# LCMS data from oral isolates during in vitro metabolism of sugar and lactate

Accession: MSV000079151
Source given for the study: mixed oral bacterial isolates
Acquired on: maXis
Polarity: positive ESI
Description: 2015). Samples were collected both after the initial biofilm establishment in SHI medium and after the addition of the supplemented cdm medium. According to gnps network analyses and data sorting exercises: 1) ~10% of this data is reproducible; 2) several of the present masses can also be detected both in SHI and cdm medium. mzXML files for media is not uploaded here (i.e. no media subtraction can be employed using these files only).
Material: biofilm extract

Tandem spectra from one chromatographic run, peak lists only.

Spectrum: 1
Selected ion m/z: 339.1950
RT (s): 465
mass, rel_int
100.990, 11
131.094, 17
143.111, 12
149.137, 15
151.012, 12
153.123, 12
175.063, 11
186.969, 12
215.090, 11
301.138, 11
317.986, 12
321.238, 16
336.249, 13
337.099, 12
337.180, 28
337.233, 23
337.270, 31
339.192, 100

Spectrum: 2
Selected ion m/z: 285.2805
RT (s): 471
mass, rel_int
149.138, 80
153.088, 70
157.103, 70
235.982, 92
238.001, 67
241.078, 92
242.111, 100
247.251, 71
251.241, 67
251.989, 75
253.093, 71
253.115, 81
267.218, 73
268.130, 84
268.254, 72
283.129, 70
283.287, 91
285.280, 89

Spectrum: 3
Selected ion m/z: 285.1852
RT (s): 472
mass, rel_int
135.112, 6
157.101, 7
167.920, 6
175.150, 7
177.168, 8
194.114, 7
205.925, 6
212.941, 6
219.950, 7
225.170, 7
227.178, 7
230.160, 10
238.087, 7
248.981, 7
251.200, 6
252.178, 6
267.212, 6
285.182, 100

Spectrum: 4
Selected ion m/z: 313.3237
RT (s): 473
mass, rel_int
107.964, 11
131.088, 9
135.937, 15
142.155, 21
161.137, 9
189.105, 13
195.110, 9
196.084, 11
216.988, 9
233.126, 10
236.165, 9
265.079, 9
265.122, 11
265.250, 9
269.197, 9
270.920, 10
297.063, 9
313.319, 100

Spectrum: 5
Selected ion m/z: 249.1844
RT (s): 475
mass, rel_int
106.042, 79
112.989, 70
143.083, 67
151.081, 86
171.970, 81
174.111, 77
177.163, 63
205.109, 100
206.097, 83
216.092, 86
219.169, 67
225.146, 69
233.150, 99
233.226, 59
235.053, 64
240.074, 67
241.022, 76
247.169, 70

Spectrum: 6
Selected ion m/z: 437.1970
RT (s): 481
mass, rel_int
184.106, 3
187.982, 3
202.054, 3
207.078, 3
231.972, 3
249.983, 3
275.040, 3
275.826, 3
279.128, 3
292.028, 3
367.971, 3
377.167, 3
401.260, 3
402.133, 3
403.224, 3
410.118, 3
420.248, 3
437.193, 100

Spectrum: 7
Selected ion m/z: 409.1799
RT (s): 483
mass, rel_int
101.098, 7
169.969, 22
171.968, 11
181.973, 6
194.011, 18
196.010, 6
212.016, 35
236.053, 20
254.027, 6
254.063, 42
255.067, 10
256.059, 22
259.233, 6
327.168, 7
348.926, 7
355.109, 7
371.231, 8
409.174, 100

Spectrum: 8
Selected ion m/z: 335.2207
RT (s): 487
mass, rel_int
141.097, 14
149.091, 12
157.108, 12
171.117, 12
187.145, 13
194.863, 14
211.138, 12
221.047, 12
230.121, 12
291.230, 12
291.923, 13
296.042, 14
297.190, 12
315.210, 17
320.222, 12
333.205, 13
333.280, 12
335.218, 100

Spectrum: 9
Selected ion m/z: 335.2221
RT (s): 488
mass, rel_int
137.137, 9
151.063, 8
163.111, 8
189.163, 9
193.061, 8
227.145, 8
227.175, 7
230.925, 7
233.162, 10
241.198, 7
262.064, 9
283.102, 9
290.212, 7
297.001, 8
299.200, 7
317.206, 7
318.259, 8
335.218, 100

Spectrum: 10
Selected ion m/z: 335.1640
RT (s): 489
mass, rel_int
131.085, 7
135.080, 5
165.069, 5
165.124, 5
166.975, 5
172.118, 5
187.145, 5
200.115, 5
219.142, 5
252.169, 5
253.159, 5
258.270, 5
267.127, 5
276.892, 5
309.071, 5
318.874, 5
333.199, 5
335.161, 100

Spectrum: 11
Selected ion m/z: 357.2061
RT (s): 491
mass, rel_int
147.120, 10
148.123, 9
165.161, 9
180.960, 10
185.072, 10
252.944, 10
264.263, 9
287.145, 10
291.984, 10
297.032, 10
299.245, 9
310.098, 11
323.400, 9
335.220, 9
337.205, 15
339.181, 10
355.180, 17
357.202, 100

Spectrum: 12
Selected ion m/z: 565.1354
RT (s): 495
mass, rel_int
139.134, 100
140.143, 49
172.115, 12
195.986, 10
205.092, 15
234.035, 29
314.031, 10
316.026, 13
323.067, 9
349.082, 9
350.081, 10
407.152, 21
409.154, 13
420.136, 27
422.126, 16
429.074, 11
486.147, 14
488.145, 11

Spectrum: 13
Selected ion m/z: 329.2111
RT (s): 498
mass, rel_int
107.089, 11
130.071, 11
147.117, 12
186.947, 12
188.110, 10
207.038, 11
208.972, 12
211.086, 11
234.050, 11
259.080, 10
262.927, 15
267.212, 11
276.260, 11
286.185, 10
301.147, 19
311.202, 11
327.225, 14
329.206, 100

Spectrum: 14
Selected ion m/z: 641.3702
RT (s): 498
mass, rel_int
102.069, 25
116.053, 20
199.021, 19
211.069, 18
274.114, 20
292.988, 24
329.207, 28
340.190, 17
344.225, 20
395.006, 20
434.122, 23
460.933, 20
534.819, 22
551.497, 18
566.000, 19
586.948, 19
639.299, 24
641.368, 100

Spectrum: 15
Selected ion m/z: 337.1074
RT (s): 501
mass, rel_int
140.146, 1
149.016, 1
149.098, 1
187.145, 1
201.130, 2
211.080, 2
249.144, 1
263.277, 1
279.128, 1
282.008, 2
301.214, 2
304.011, 2
311.117, 1
318.224, 1
328.689, 2
335.217, 11
335.289, 1
337.104, 100

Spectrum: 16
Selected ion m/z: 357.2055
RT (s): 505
mass, rel_int
85.010, 10
95.085, 11
138.139, 9
140.144, 13
146.963, 10
149.060, 14
160.991, 13
222.137, 10
236.104, 10
263.245, 10
306.003, 13
315.190, 11
323.135, 9
337.181, 11
339.192, 16
355.068, 9
355.184, 11
357.204, 100

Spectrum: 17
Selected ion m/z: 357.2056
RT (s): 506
mass, rel_int
133.101, 10
149.060, 23
168.971, 10
180.046, 7
188.944, 9
214.168, 7
256.132, 10
259.166, 9
287.199, 8
297.087, 8
298.072, 7
299.162, 13
310.016, 11
313.248, 8
338.147, 7
355.189, 16
355.248, 8
357.201, 100

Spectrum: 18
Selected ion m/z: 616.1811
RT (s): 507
mass, rel_int
156.926, 13
282.278, 39
285.192, 12
300.302, 14
322.273, 14
329.126, 15
338.100, 14
339.106, 14
341.222, 13
353.173, 14
411.975, 13
555.164, 13
557.159, 40
558.155, 25
565.811, 14
586.148, 14
599.965, 13
616.173, 100

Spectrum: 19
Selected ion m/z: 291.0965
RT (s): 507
mass, rel_int
130.068, 16
145.058, 10
147.079, 9
167.062, 9
173.028, 15
174.037, 14
180.064, 9
186.035, 12
187.148, 9
201.127, 9
213.046, 83
214.049, 22
214.081, 9
249.163, 10
279.974, 11
289.182, 14
289.223, 11
291.094, 100

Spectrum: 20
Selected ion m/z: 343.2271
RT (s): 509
mass, rel_int
130.060, 29
159.975, 32
163.077, 35
172.944, 23
218.048, 28
226.860, 25
227.202, 27
254.107, 24
278.836, 24
282.236, 29
282.908, 29
311.163, 28
313.132, 24
323.189, 24
327.318, 30
341.174, 33
341.207, 100
341.268, 25

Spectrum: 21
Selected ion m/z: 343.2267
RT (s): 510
mass, rel_int
109.103, 7
149.940, 6
152.070, 8
163.078, 8
211.932, 7
218.071, 6
229.108, 7
235.236, 7
254.056, 8
260.919, 6
266.188, 8
299.231, 7
312.013, 7
328.148, 7
337.164, 7
341.207, 29
341.258, 13
343.223, 100

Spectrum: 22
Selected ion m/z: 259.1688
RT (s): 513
mass, rel_int
128.898, 8
129.074, 10
131.006, 9
144.077, 9
153.091, 9
157.063, 9
159.005, 12
191.070, 9
194.161, 10
199.142, 9
213.159, 11
214.926, 9
231.167, 9
235.056, 12
240.127, 9
246.994, 11
247.106, 13
259.166, 100

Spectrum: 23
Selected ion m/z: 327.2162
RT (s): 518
mass, rel_int
177.094, 8
187.105, 8
193.095, 8
209.093, 8
209.194, 9
242.086, 10
261.987, 7
271.133, 8
285.276, 7
286.175, 10
286.274, 19
287.159, 10
308.899, 9
314.031, 7
324.732, 11
325.181, 9
325.274, 8
327.214, 100

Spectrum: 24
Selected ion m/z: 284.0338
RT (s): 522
mass, rel_int
107.083, 7
124.022, 17
128.061, 8
130.067, 8
139.974, 7
163.150, 7
173.096, 7
173.141, 8
179.067, 8
195.060, 8
198.149, 7
222.164, 9
224.040, 11
229.157, 7
257.021, 12
265.267, 8
277.160, 7
284.031, 100

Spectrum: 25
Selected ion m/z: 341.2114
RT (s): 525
mass, rel_int
105.032, 11
151.032, 10
189.092, 11
208.987, 10
236.943, 11
240.145, 10
246.094, 12
282.274, 11
283.277, 11
299.207, 12
303.228, 12
310.700, 10
313.340, 12
323.174, 13
324.299, 11
329.050, 11
339.189, 18
341.209, 100

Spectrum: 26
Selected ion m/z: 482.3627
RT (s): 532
mass, rel_int
98.983, 10
101.000, 11
104.106, 32
125.005, 11
155.005, 11
157.096, 8
184.074, 16
185.079, 8
299.218, 12
300.165, 10
324.034, 8
404.204, 9
439.133, 14
441.129, 21
442.141, 9
449.001, 9
480.230, 8
482.359, 100

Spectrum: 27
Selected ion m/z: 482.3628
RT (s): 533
mass, rel_int
104.105, 26
125.000, 24
184.076, 24
185.079, 23
186.961, 15
237.148, 16
249.103, 18
259.962, 16
295.204, 16
300.041, 18
413.973, 16
421.894, 15
439.132, 27
440.143, 18
441.129, 27
441.196, 15
442.288, 16
482.359, 100

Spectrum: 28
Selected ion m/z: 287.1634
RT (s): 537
mass, rel_int
123.079, 7
135.085, 5
145.013, 5
154.936, 5
158.105, 5
161.104, 6
185.098, 10
207.112, 5
225.160, 5
227.173, 9
241.211, 7
243.211, 6
245.077, 5
253.048, 5
269.187, 12
274.137, 6
285.172, 6
287.160, 100

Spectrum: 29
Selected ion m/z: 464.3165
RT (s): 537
mass, rel_int
98.986, 25
142.022, 12
173.023, 25
174.022, 13
183.108, 13
185.074, 12
187.069, 13
204.002, 13
229.069, 13
261.192, 14
266.974, 13
313.181, 12
401.180, 14
421.268, 20
422.262, 18
434.956, 13
446.313, 22
464.315, 100

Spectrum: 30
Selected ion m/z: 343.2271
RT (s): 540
mass, rel_int
120.082, 5
147.117, 3
149.028, 4
156.139, 3
163.073, 4
164.079, 3
213.956, 3
250.144, 4
271.204, 9
276.971, 3
278.069, 4
301.135, 3
305.259, 3
323.198, 6
326.307, 6
341.160, 3
341.208, 24
343.223, 100

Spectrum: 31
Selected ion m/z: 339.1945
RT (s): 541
mass, rel_int
144.094, 11
167.060, 12
184.941, 13
187.146, 12
191.172, 12
204.088, 12
221.067, 14
226.956, 12
227.184, 11
259.199, 16
297.925, 12
299.161, 12
309.179, 15
319.130, 14
337.101, 36
337.182, 23
337.240, 22
339.192, 100

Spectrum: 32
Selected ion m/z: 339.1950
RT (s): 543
mass, rel_int
101.946, 8
146.072, 8
148.034, 10
151.108, 10
152.965, 9
184.125, 8
260.112, 11
272.239, 9
292.948, 10
301.227, 9
306.073, 8
315.182, 9
320.226, 9
337.104, 23
337.176, 20
337.235, 8
337.274, 13
339.191, 100

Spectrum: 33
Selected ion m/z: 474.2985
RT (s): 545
mass, rel_int
103.050, 17
212.929, 15
303.266, 15
360.349, 15
387.088, 14
394.172, 14
405.162, 21
405.930, 17
407.186, 15
423.160, 20
426.333, 14
428.168, 19
431.248, 44
433.238, 21
437.229, 15
448.044, 19
456.335, 14
474.295, 100

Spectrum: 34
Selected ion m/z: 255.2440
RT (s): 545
mass, rel_int
130.161, 36
131.160, 13
135.117, 8
156.141, 14
157.143, 7
160.005, 7
162.051, 8
168.087, 9
173.152, 7
178.963, 8
180.979, 10
201.113, 6
214.926, 8
226.930, 10
229.168, 9
247.955, 8
253.213, 7
255.241, 100

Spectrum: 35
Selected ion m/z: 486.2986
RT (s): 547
mass, rel_int
149.025, 10
180.110, 13
232.124, 10
292.182, 12
317.220, 10
325.949, 13
364.305, 10
367.181, 11
368.242, 12
387.146, 11
389.653, 13
418.883, 15
443.252, 25
450.208, 13
474.716, 11
483.314, 12
483.905, 13
486.294, 100

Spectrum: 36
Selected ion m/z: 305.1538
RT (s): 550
mass, rel_int
91.055, 17
109.101, 32
119.087, 24
131.083, 15
133.098, 15
159.119, 16
160.120, 15
190.174, 16
202.955, 17
209.125, 15
218.165, 18
285.222, 29
286.219, 21
288.242, 16
289.212, 40
303.194, 19
303.231, 59
305.151, 100

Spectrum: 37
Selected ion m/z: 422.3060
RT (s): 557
mass, rel_int
133.995, 80
144.101, 74
149.130, 88
151.066, 78
158.105, 79
212.979, 93
249.150, 92
271.048, 84
271.196, 75
274.216, 80
290.019, 82
311.321, 78
331.224, 87
355.249, 83
356.142, 86
402.769, 88
404.768, 100
419.306, 84

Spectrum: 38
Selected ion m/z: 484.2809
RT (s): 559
mass, rel_int
124.940, 27
125.012, 16
167.980, 31
183.127, 17
196.980, 25
214.985, 25
215.049, 15
216.985, 29
242.154, 18
260.080, 16
349.042, 17
406.748, 20
423.220, 31
423.732, 16
424.236, 17
459.243, 24
460.240, 19
484.276, 100

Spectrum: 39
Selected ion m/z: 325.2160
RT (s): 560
mass, rel_int
98.018, 10
100.072, 8
135.115, 7
173.129, 7
181.976, 11
207.076, 8
231.221, 10
237.902, 8
241.167, 8
252.998, 9
278.902, 9
285.161, 8
286.191, 8
289.216, 8
309.173, 8
310.310, 100
315.199, 7
323.201, 11

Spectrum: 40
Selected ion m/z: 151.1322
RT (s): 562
mass, rel_int
103.056, 3
105.059, 2
108.076, 2
109.090, 2
118.064, 3
120.032, 2
120.080, 13
132.002, 4
134.096, 29
135.104, 100
136.107, 18
149.011, 2
151.129, 26

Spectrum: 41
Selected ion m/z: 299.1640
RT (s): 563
mass, rel_int
95.084, 9
102.927, 8
111.049, 9
131.003, 9
147.088, 9
148.894, 9
159.048, 9
170.202, 8
187.110, 9
213.153, 8
239.144, 14
249.138, 9
255.209, 9
258.278, 21
261.122, 14
261.163, 10
279.162, 9
299.161, 100

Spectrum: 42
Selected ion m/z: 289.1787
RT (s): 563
mass, rel_int
98.978, 7
123.126, 7
147.117, 6
151.115, 7
158.078, 9
185.096, 6
185.134, 8
199.114, 7
226.249, 7
227.193, 6
229.099, 7
269.233, 6
270.187, 10
271.232, 7
281.170, 7
287.236, 14
287.309, 11
289.177, 100

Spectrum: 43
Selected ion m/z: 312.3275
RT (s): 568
mass, rel_int
114.130, 11
135.122, 9
145.116, 9
148.048, 9
177.171, 10
179.040, 15
198.988, 10
219.137, 11
221.150, 11
245.102, 11
245.941, 10
254.913, 11
273.185, 9
275.140, 10
282.176, 10
287.011, 9
293.070, 9
312.326, 100

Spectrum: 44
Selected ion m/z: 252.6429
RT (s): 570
mass, rel_int
118.922, 35
120.923, 9
136.931, 100
143.972, 10
154.941, 44
158.935, 8
172.949, 19
180.952, 8
192.186, 15
192.964, 9
193.120, 8
197.990, 10
198.918, 9
205.198, 13
214.991, 10
229.123, 11
234.184, 10
238.957, 13

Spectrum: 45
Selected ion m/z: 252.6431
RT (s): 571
mass, rel_int
102.926, 12
103.050, 5
118.920, 37
122.914, 9
136.931, 100
140.922, 4
154.942, 32
172.950, 32
174.952, 8
181.089, 5
190.965, 8
191.183, 11
192.956, 8
193.994, 5
210.964, 7
211.940, 5
221.073, 4
228.980, 5

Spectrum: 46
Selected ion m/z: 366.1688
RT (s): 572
mass, rel_int
116.988, 3
130.157, 6
143.117, 11
165.971, 4
194.007, 8
195.008, 7
199.180, 100
200.183, 10
237.014, 19
239.007, 5
281.134, 4
282.851, 3
304.265, 3
323.196, 3
324.202, 4
325.216, 13
339.673, 4
347.224, 4

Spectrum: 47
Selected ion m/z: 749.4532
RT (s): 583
mass, rel_int
287.176, 3
291.230, 3
365.135, 9
388.264, 3
558.602, 3
594.019, 4
683.914, 3
705.420, 5
705.932, 3
706.961, 3
707.286, 3
711.418, 4
712.857, 3
746.454, 4
746.732, 3
746.961, 5
747.463, 5
749.446, 100

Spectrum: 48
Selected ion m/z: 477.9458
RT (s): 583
mass, rel_int
133.082, 9
167.067, 9
187.157, 9
190.117, 9
207.050, 13
211.150, 9
233.069, 12
273.126, 10
314.854, 10
353.305, 12
362.184, 9
365.132, 28
415.258, 15
433.264, 17
434.277, 9
475.936, 24
476.311, 36
477.941, 100

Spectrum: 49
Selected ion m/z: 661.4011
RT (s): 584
mass, rel_int
124.080, 8
221.133, 7
243.153, 7
247.204, 6
265.163, 7
341.207, 9
362.918, 6
365.135, 44
366.140, 13
476.084, 5
507.297, 5
624.317, 8
639.362, 7
658.682, 6
659.018, 9
659.344, 7
659.417, 9
661.394, 100

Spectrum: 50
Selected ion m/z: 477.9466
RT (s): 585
mass, rel_int
122.072, 16
131.072, 15
135.117, 15
216.098, 17
218.113, 14
220.104, 16
289.122, 15
331.173, 18
339.145, 15
353.312, 29
354.307, 14
379.126, 16
386.975, 15
433.268, 29
434.218, 15
475.949, 29
476.311, 96
477.940, 100

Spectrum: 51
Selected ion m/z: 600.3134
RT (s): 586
mass, rel_int
144.068, 40
170.062, 43
289.694, 33
301.209, 50
338.123, 35
366.141, 31
449.242, 37
525.157, 32
542.320, 31
557.323, 31
565.989, 46
567.012, 44
571.648, 40
596.857, 35
596.923, 35
597.966, 48
598.309, 36
600.312, 100

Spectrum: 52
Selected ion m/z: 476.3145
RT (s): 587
mass, rel_int
119.083, 6
153.187, 7
167.090, 6
195.008, 6
218.972, 6
241.201, 6
338.749, 6
353.305, 9
358.976, 7
369.190, 5
370.185, 6
405.040, 6
417.265, 5
433.265, 31
434.270, 16
439.246, 7
456.271, 6
476.308, 100

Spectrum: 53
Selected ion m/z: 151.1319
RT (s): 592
mass, rel_int
107.087, 4
117.070, 2
119.072, 3
120.080, 12
122.090, 2
134.096, 34
135.104, 100
135.127, 3
136.107, 11
137.107, 2
148.113, 3
151.130, 26

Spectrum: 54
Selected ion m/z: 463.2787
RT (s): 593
mass, rel_int
121.067, 17
147.078, 16
149.130, 17
171.065, 15
183.081, 15
230.955, 16
280.133, 18
291.232, 16
321.284, 15
325.249, 15
362.169, 16
377.206, 16
403.855, 18
423.286, 31
460.267, 27
461.285, 37
461.476, 16
463.275, 100

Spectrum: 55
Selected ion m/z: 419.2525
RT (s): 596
mass, rel_int
121.065, 11
142.158, 11
150.126, 10
181.161, 11
213.095, 10
233.073, 11
246.150, 10
279.877, 13
322.659, 10
350.985, 11
353.181, 12
353.263, 17
361.241, 12
380.095, 12
401.240, 13
416.736, 12
417.239, 20
419.248, 100

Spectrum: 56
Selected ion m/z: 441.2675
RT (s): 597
mass, rel_int
121.065, 8
122.099, 6
146.079, 7
149.089, 5
188.154, 6
199.094, 5
242.166, 6
260.131, 6
292.910, 6
325.324, 7
389.228, 7
397.267, 19
430.315, 5
438.262, 6
438.769, 6
439.240, 7
439.304, 8
441.263, 100

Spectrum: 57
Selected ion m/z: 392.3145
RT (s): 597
mass, rel_int
149.021, 16
152.894, 18
175.052, 15
180.022, 18
233.071, 16
239.110, 17
241.003, 19
243.137, 16
269.932, 15
277.084, 23
291.875, 16
330.995, 19
339.350, 17
363.101, 21
369.198, 17
370.752, 17
390.112, 16
392.313, 100

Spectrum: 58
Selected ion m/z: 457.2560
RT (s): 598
mass, rel_int
94.026, 27
140.139, 29
164.104, 30
181.030, 30
216.039, 28
221.178, 66
236.163, 57
237.163, 28
252.108, 31
277.080, 28
285.134, 100
286.144, 38
350.895, 30
408.347, 27
411.280, 29
420.730, 30
436.320, 34
455.318, 38

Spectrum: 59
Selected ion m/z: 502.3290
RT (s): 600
mass, rel_int
133.094, 14
248.902, 15
296.206, 14
302.147, 14
318.717, 14
375.237, 15
392.206, 14
403.296, 17
413.021, 13
433.247, 15
441.273, 17
456.271, 16
459.283, 29
460.282, 22
464.225, 18
483.966, 15
484.211, 14
502.324, 100

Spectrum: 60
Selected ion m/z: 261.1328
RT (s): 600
mass, rel_int
109.103, 12
131.003, 10
136.932, 9
143.996, 10
154.941, 14
156.939, 9
158.075, 10
161.954, 9
174.040, 10
174.061, 11
177.057, 10
208.053, 9
215.177, 10
218.100, 10
221.038, 12
221.123, 11
247.019, 9
261.131, 100

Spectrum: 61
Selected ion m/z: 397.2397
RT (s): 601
mass, rel_int
124.999, 12
183.095, 13
184.076, 15
272.150, 11
284.121, 12
303.196, 12
327.225, 45
328.227, 23
334.145, 14
335.198, 13
343.184, 13
363.264, 13
373.093, 13
386.207, 14
395.217, 11
395.252, 22
395.718, 11
397.234, 100

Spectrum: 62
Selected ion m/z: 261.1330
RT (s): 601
mass, rel_int
120.082, 10
135.001, 8
136.930, 9
147.990, 12
152.036, 9
157.053, 12
165.064, 8
185.066, 9
188.094, 21
191.155, 9
197.092, 9
198.901, 9
207.992, 9
228.106, 9
240.136, 10
253.080, 8
259.278, 10
261.131, 100

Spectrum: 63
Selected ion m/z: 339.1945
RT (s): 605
mass, rel_int
100.052, 8
107.050, 8
132.924, 8
145.106, 10
184.074, 8
188.152, 10
197.078, 9
212.240, 11
260.157, 10
283.267, 9
309.221, 8
313.213, 9
319.212, 8
320.151, 9
324.335, 10
332.133, 9
337.304, 13
339.191, 100

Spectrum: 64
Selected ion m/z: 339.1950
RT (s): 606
mass, rel_int
97.104, 13
101.952, 9
109.100, 13
137.098, 9
174.186, 10
213.185, 11
275.073, 11
281.150, 10
282.166, 9
283.009, 10
283.283, 10
298.000, 10
299.184, 9
300.205, 10
303.231, 9
337.109, 19
337.274, 13
339.192, 100

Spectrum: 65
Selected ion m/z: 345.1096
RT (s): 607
mass, rel_int
100.080, 1
105.036, 1
120.082, 1
140.141, 1
156.137, 17
157.142, 1
163.076, 1
253.169, 1
253.197, 1
257.228, 1
286.151, 1
299.128, 1
315.206, 1
342.381, 1
343.222, 4
343.324, 1
343.375, 3
345.106, 100

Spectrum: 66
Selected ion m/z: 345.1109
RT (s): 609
mass, rel_int
100.074, 1
156.138, 19
157.143, 1
343.222, 1
343.377, 1
345.106, 100

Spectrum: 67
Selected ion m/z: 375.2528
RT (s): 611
mass, rel_int
110.105, 5
122.061, 5
145.100, 10
150.065, 5
182.110, 4
206.031, 4
239.815, 4
249.102, 5
261.147, 4
261.173, 4
295.193, 6
299.252, 6
321.927, 5
339.192, 4
343.195, 4
346.247, 4
373.224, 4
375.250, 100

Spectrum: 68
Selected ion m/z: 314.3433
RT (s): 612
mass, rel_int
147.117, 6
149.057, 7
162.949, 6
166.053, 6
184.070, 7
193.100, 6
205.132, 6
227.106, 6
240.099, 7
292.182, 6
292.702, 6
294.165, 7
295.677, 6
296.179, 6
296.319, 6
302.175, 6
304.670, 7
314.340, 100

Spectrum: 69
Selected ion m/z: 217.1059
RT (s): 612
mass, rel_int
87.022, 12
128.052, 10
145.101, 8
148.967, 6
160.081, 15
168.093, 9
169.051, 10
174.989, 7
182.068, 12
190.938, 8
193.003, 6
215.104, 14
215.128, 8
217.103, 100

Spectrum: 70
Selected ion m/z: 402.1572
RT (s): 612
mass, rel_int
106.073, 13
119.084, 16
147.120, 13
157.099, 30
167.995, 55
169.994, 14
173.159, 13
175.151, 18
191.143, 16
217.159, 16
235.167, 36
295.200, 13
337.073, 15
345.104, 31
349.320, 14
367.014, 13
379.265, 13
402.156, 100

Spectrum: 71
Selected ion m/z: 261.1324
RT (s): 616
mass, rel_int
107.054, 11
118.918, 9
136.932, 9
143.879, 12
149.089, 10
172.958, 9
200.014, 9
203.182, 8
220.160, 7
222.187, 9
227.856, 8
229.093, 14
233.080, 8
238.123, 9
258.286, 9
259.166, 10
259.282, 12
261.130, 100

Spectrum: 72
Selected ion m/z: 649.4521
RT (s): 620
mass, rel_int
111.076, 12
174.056, 10
239.973, 11
327.226, 45
328.230, 18
329.213, 10
341.213, 17
343.092, 11
343.225, 11
345.244, 16
346.255, 11
386.176, 10
524.441, 10
572.244, 12
580.361, 12
624.343, 10
647.453, 13
649.447, 100

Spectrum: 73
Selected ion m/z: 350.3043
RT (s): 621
mass, rel_int
135.082, 9
159.080, 12
190.119, 11
213.229, 13
261.121, 11
262.845, 10
265.147, 11
270.316, 12
271.934, 10
272.952, 12
304.137, 11
304.289, 10
310.960, 10
318.121, 11
342.179, 12
348.154, 11
348.281, 15
350.303, 100

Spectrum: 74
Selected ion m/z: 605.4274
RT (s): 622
mass, rel_int
134.120, 12
220.931, 12
280.253, 14
305.244, 14
311.702, 12
327.224, 19
328.228, 13
329.242, 13
415.253, 12
427.134, 11
474.135, 11
501.250, 11
559.293, 13
583.313, 12
602.874, 11
603.205, 12
603.458, 12
605.422, 100
